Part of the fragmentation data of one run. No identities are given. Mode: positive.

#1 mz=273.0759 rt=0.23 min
mass:
273.076,249.938,231.926,232.926,250.937,221.942,222.940,204.929,221.930,193.947,203.932,232.082,84.960,243.020,194.945,205.004,105.070,176.934,175.937,231.003,214.916
Intensity:
100.0,30.1,15.4,9.9,8.9,6.5,5.1,4.7,3.9,3.4,3.3,2.0,1.5,1.4,1.4,1.4,1.1,1.1,1.0,1.0,0.9

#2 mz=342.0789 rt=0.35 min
mass:
301.053,278.037,296.047,319.063,302.056,260.025,151.073,279.040,342.079
Intensity:
100.0,70.2,35.0,24.9,7.2,6.7,4.4,4.3,4.2

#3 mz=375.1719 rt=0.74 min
mass:
205.081,249.107,161.054,237.107,235.095,357.132,173.054,193.081
Intensity:
100.0,42.4,14.2,11.6,8.7,7.7,3.8,3.3

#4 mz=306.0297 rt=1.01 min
mass:
275.017,287.016,158.060,163.087,146.060,276.021,118.067,277.017,176.071,130.067,175.087,257.006,113.062,288.020,221.029,162.079,208.033,289.014,219.032,173.071,114.065,165.068,185.071,206.036,143.073,172.039,174.079,134.062
Intensity:
100.0,56.1,30.7,27.4,26.2,24.7,22.2,20.7,18.9,18.2,17.1,17.0,16.1,14.8,12.5,12.1,11.0,10.9,10.6,9.5,9.4,8.4,7.9,7.7,7.5,7.4,6.0,5.8

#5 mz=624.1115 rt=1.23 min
mass:
226.039,208.028,341.081,359.091,244.049,56.965,252.018,429.062,299.070,385.070,270.029,227.042,190.017,184.028,304.116,317.082,249.054
Intensity:
100.0,40.3,29.1,12.4,8.5,7.8,5.5,4.6,4.3,4.0,3.7,3.6,3.4,3.3,3.3,3.2,3.0

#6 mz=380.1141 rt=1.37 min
mass:
299.035,287.035,317.045,226.039,257.024,221.033,203.023,335.057,300.038,288.038,198.113,208.028,190.086,380.118,216.088,160.028,57.070,130.065,184.029
Intensity:
100.0,74.1,28.3,19.1,14.3,14.2,13.6,11.6,8.6,7.9,5.0,4.9,4.6,4.2,3.8,3.5,3.5,3.4,3.3

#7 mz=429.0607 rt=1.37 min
mass:
226.039,208.028,56.965,341.081,272.081,244.049,184.028,252.017,214.108,270.029,359.092,298.065,227.042,299.070,348.044,290.091,280.055,368.108,322.066,190.017,387.122,429.059,134.061
Intensity:
100.0,38.0,13.9,10.8,10.0,7.5,7.3,7.2,5.7,5.6,5.2,5.0,4.9,4.0,4.0,3.8,3.8,3.6,3.6,3.3,3.3,3.3,3.1

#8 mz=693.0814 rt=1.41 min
mass:
357.038,359.035,358.041,360.038
Intensity:
100.0,86.4,22.6,8.2

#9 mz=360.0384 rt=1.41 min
mass:
360.038,257.089,216.123,177.088,207.100,116.107,337.071,272.081
Intensity:
100.0,7.5,3.1,3.0,2.4,2.3,2.2,2.1

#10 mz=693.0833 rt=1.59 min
mass:
357.038,359.035,358.041,360.039
Intensity:
100.0,86.3,21.1,6.9

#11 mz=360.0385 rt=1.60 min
mass:
360.038,257.089,216.123,116.107,177.089
Intensity:
100.0,6.1,3.4,3.0,2.9

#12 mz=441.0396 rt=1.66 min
mass:
317.039,441.040,379.039,335.049,318.042,102.091,103.062,380.043
Intensity:
100.0,54.9,33.5,18.0,13.9,9.7,9.0,4.6

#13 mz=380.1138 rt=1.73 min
mass:
299.035,287.035,317.045,257.024,335.056,300.037,288.038,190.086,380.114,130.065,148.076,178.042,245.024,318.049
Intensity:
100.0,78.7,31.1,14.6,12.1,8.9,7.5,5.8,4.9,4.0,3.9,3.3,3.2,3.1

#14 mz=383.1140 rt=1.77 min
mass:
301.032,289.032,319.043,329.045,317.045,302.035,331.043,259.021,290.035,232.051,303.029,291.029,257.024,247.021,330.048,349.053,245.024,337.054,347.056,184.076,151.073,172.075,318.050,190.087,148.076,321.038,320.044,213.113
Intensity:
100.0,75.4,55.6,32.3,29.2,25.3,21.9,21.0,20.3,19.7,18.4,15.7,13.6,12.4,12.3,11.5,11.4,9.3,8.8,8.6,8.4,7.9,7.4,5.3,5.0,5.0,4.5,4.3

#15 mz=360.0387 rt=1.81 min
mass:
360.038,116.107,216.123,177.088,257.090,272.081,123.117,207.099
Intensity:
100.0,9.7,9.3,6.5,5.5,5.4,4.6,2.5

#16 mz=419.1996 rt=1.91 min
mass:
249.107,205.081,419.201,237.107,250.110,161.054,193.081,149.023
Intensity:
100.0,48.9,22.0,16.4,6.6,5.8,3.9,3.4

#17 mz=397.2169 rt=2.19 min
mass:
195.099,165.089,153.088,183.099,151.073,333.164,139.073,181.083,227.125,141.088,365.191,171.099,334.165,193.084,215.126
Intensity:
100.0,90.2,73.3,65.4,57.2,51.5,34.5,32.4,31.2,20.8,7.0,7.0,5.2,5.1,3.1

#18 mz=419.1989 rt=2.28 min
mass:
249.107,205.081,419.201,237.107,161.055,250.110
Intensity:
100.0,31.7,20.7,9.7,7.2,5.9

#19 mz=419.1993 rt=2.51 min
mass:
249.107,419.203,205.081,161.055,250.110,237.107
Intensity:
100.0,21.1,12.0,8.3,5.4,3.6

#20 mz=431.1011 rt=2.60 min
mass:
253.038,271.049,431.101,235.027,276.054,254.042,272.053,201.043,209.049
Intensity:
100.0,71.8,46.3,7.5,6.8,6.6,4.6,4.1,3.4

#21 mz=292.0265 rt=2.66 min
mass:
269.011,130.065,287.021,257.081,292.027,134.045,275.091,131.069,229.086,168.995,270.014,219.065,142.979,250.999,70.958,288.024
Intensity:
100.0,62.2,36.7,30.1,15.7,11.1,10.9,7.6,7.1,6.8,6.5,6.1,4.0,3.9,3.4,3.1

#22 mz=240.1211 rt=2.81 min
mass:
198.113,199.116,240.121,153.091,206.081,181.086,180.102,142.050,125.023,125.060,139.039,127.037
Intensity:
100.0,20.2,18.9,10.8,8.6,7.4,5.0,4.6,4.3,3.5,3.4,3.1

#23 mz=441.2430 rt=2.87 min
mass:
195.099,165.088,153.088,183.099,345.164,151.073,227.125,181.083,409.217,215.125,196.103,139.073,177.088,225.109,239.125,165.056,333.164,377.191,163.072,213.110
Intensity:
100.0,71.1,61.3,56.8,33.5,22.8,21.9,11.9,7.8,6.4,4.5,4.4,4.3,4.1,4.1,3.6,3.3,3.3,3.1,3.1

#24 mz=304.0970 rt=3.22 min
mass:
258.065,276.075,240.054,260.090,281.081,113.060,259.068,222.043
Intensity:
100.0,24.6,15.3,12.2,9.2,6.2,5.1,3.1

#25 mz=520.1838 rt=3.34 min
mass:
520.185,258.065,386.111,276.076,240.054,184.097,120.058,281.081,314.090,296.079,258.091,485.311,259.067,387.115,282.092,84.081,282.065,300.074,140.068,308.107,320.108,371.124,300.103,119.086,368.102,277.074,427.138
Intensity:
100.0,77.2,40.2,20.9,10.4,7.9,6.6,5.7,5.2,5.1,4.9,4.2,3.9,3.9,3.8,3.3,3.3,3.2,3.1,3.0,2.9,2.8,2.7,2.7,2.7,2.7,2.3

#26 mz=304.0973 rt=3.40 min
mass:
258.065,113.060,261.076,276.075,217.086,281.081,240.054,229.049,243.065,262.079,259.068,233.081,287.055,218.089,260.090,222.042,263.069,123.117
Intensity:
100.0,68.5,35.3,25.1,17.7,15.7,13.5,8.9,6.4,6.3,5.3,5.0,4.7,4.3,3.4,3.4,3.3,3.1

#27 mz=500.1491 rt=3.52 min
mass:
438.149,474.170,456.160,439.152,482.139,382.085,216.123,475.174,381.077,123.117,392.245,258.091,423.125,457.162
Intensity:
100.0,43.7,22.1,13.5,6.7,6.2,5.7,5.5,4.6,4.3,3.6,3.1,3.1,3.0

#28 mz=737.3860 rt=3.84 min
mass:
417.225,247.167,418.229,193.047,248.170
Intensity:
100.0,66.9,13.6,7.3,5.6

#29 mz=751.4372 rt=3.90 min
mass:
387.214,247.167,388.217
Intensity:
100.0,26.5,13.6

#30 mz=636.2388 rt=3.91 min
mass:
636.239,457.145,439.134,278.050,458.147,442.085,456.150,180.102,124.039,440.137,472.132,138.091,401.082
Intensity:
100.0,56.9,13.4,11.8,8.6,5.8,5.0,4.3,3.2,2.5,2.2,1.8,1.7

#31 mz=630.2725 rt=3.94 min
mass:
433.164,272.081,290.091,434.167,451.175,254.070,295.096,474.191,273.084
Intensity:
100.0,54.0,13.7,12.7,7.9,6.8,5.1,4.8,3.1

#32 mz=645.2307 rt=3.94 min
mass:
448.129,392.066,336.004,449.132,393.069,345.016,374.056
Intensity:
100.0,90.5,14.4,11.6,8.3,6.1,4.0

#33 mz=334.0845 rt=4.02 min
mass:
293.058,270.042,288.053,334.085,311.069,294.061,158.974,252.031,271.045,289.053,176.984
Intensity:
100.0,64.5,60.2,20.2,16.0,9.3,7.6,6.4,4.7,4.3,3.9

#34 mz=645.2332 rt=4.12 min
mass:
448.129,392.066,336.004,449.132,393.069,345.016,374.056
Intensity:
100.0,89.0,14.5,12.4,9.3,5.4,3.8

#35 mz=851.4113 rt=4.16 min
mass:
419.175,548.266,420.178,455.226,549.269,654.308,321.103,363.186,456.230,424.202,520.271
Intensity:
100.0,46.8,13.8,12.5,9.0,7.9,5.3,4.7,4.5,4.0,3.3

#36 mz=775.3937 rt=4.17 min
mass:
455.227,349.185,456.230,331.174,343.153,313.164
Intensity:
100.0,20.5,14.8,7.9,6.2,4.8

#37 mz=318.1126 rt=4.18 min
mass:
272.081,290.091,273.077,295.096,254.070,274.080,236.058,161.096,134.096
Intensity:
100.0,27.7,15.4,15.0,13.2,6.1,3.7,3.5,3.3

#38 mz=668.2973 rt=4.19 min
mass:
668.297,562.254,383.160,452.218,365.150,452.720,544.245,563.259,272.081,406.176,399.197,384.164,419.177,401.171,58.065,534.257,198.113,390.192,449.129,385.200,526.234,346.175,392.066,453.224,448.129,443.214,134.097,366.153
Intensity:
100.0,62.8,60.1,32.2,22.0,12.9,10.1,9.2,7.2,7.1,6.6,5.9,5.2,4.8,4.8,4.3,4.2,3.9,3.2,3.0,2.9,2.8,2.7,2.7,2.4,2.4,2.3,2.2

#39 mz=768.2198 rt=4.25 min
mass:
448.129,392.066,467.102,449.133,336.004,393.069,545.135,511.092,345.017,527.125,439.109,332.035,485.114,374.053,310.037,468.106
Intensity:
100.0,91.4,19.0,14.2,13.6,11.3,9.8,5.6,5.2,5.2,4.3,4.0,3.8,3.4,3.4,3.2

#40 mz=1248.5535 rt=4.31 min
mass:
448.129,392.066,449.132,651.234,848.338,336.004,393.069
Intensity:
100.0,67.1,10.3,9.9,8.0,6.1,5.6

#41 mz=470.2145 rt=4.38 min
mass:
470.210,426.189,363.200,345.190,364.203,327.179,427.191,335.204,424.269,346.193,328.182,190.032,81.070,107.086,97.065,86.096,109.101,317.130,111.080,95.086,121.101,453.270,133.101
Intensity:
100.0,46.6,28.6,9.9,8.2,6.8,5.4,3.4,2.8,2.6,2.3,1.9,1.9,1.8,1.7,1.7,1.7,1.7,1.6,1.5,1.4,1.4,1.4

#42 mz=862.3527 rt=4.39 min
mass:
448.129,392.066,449.132,336.004,393.069,345.017,374.056
Intensity:
100.0,87.0,13.4,11.6,10.5,4.8,3.5

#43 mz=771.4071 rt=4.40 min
mass:
437.216,438.219,196.094,357.178,401.195
Intensity:
100.0,14.6,11.2,8.1,4.4

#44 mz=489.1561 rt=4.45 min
mass:
392.066,448.129,336.004,449.132,393.069,345.016,374.056,350.055,278.982,334.996,391.058
Intensity:
100.0,77.6,19.6,11.6,11.6,9.1,5.7,3.7,3.2,3.1,3.0

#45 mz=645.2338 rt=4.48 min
mass:
448.129,392.066,449.132,336.004,393.069,345.017,374.056
Intensity:
100.0,86.2,14.3,13.6,9.7,5.6,4.2

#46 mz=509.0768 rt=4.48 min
mass:
509.077,453.014,347.992,454.017,396.998,452.006,383.009,349.000,331.997,330.989,414.002,409.995,388.023,425.019,411.002,429.013
Intensity:
100.0,54.7,8.9,6.8,6.0,3.8,3.8,3.2,3.1,2.5,2.5,2.3,2.0,2.0,1.7,1.7

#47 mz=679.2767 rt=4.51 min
mass:
377.127,679.277,359.116,237.080,179.107,255.090,400.143,378.130,319.154,395.138,283.133,343.027,360.120,539.231,161.096,273.076,301.143,499.164,255.135
Intensity:
100.0,57.6,39.2,24.9,17.4,13.3,10.7,10.1,7.5,4.6,4.4,4.3,4.0,3.8,3.8,3.7,3.3,3.3,3.3

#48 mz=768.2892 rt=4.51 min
mass:
571.186,391.071,431.139,307.014,374.081,356.070,572.189,335.009,392.075,363.076,405.247,409.082,310.065,387.214,432.144,432.096,375.083,413.129,553.177
Intensity:
100.0,61.7,30.7,23.9,22.2,20.6,20.3,15.2,12.8,7.9,7.3,5.5,4.9,4.1,3.9,3.5,3.4,3.3,3.1

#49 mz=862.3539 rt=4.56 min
mass:
448.129,392.066,336.004,449.132,393.069,345.016,374.056
Intensity:
100.0,90.7,12.8,11.6,9.0,4.9,4.0

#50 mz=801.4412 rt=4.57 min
mass:
387.214,437.216,247.167,434.207,388.218,434.709,438.219
Intensity:
100.0,43.8,35.0,21.7,14.0,10.0,7.0

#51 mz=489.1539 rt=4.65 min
mass:
392.066,448.129,336.004,393.069,449.132,345.016,374.056,350.056,278.982,334.995,391.058
Intensity:
100.0,73.1,21.1,12.8,11.5,9.6,5.6,3.9,3.4,3.3,3.3

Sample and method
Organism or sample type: Alternaria
Mass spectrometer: Q Exactive
Study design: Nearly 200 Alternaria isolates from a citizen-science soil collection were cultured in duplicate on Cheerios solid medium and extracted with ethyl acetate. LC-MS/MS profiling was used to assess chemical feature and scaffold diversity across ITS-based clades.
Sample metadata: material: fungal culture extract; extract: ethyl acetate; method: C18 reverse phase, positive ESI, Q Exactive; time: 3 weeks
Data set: Chemical and Genetic Fungal Diversity
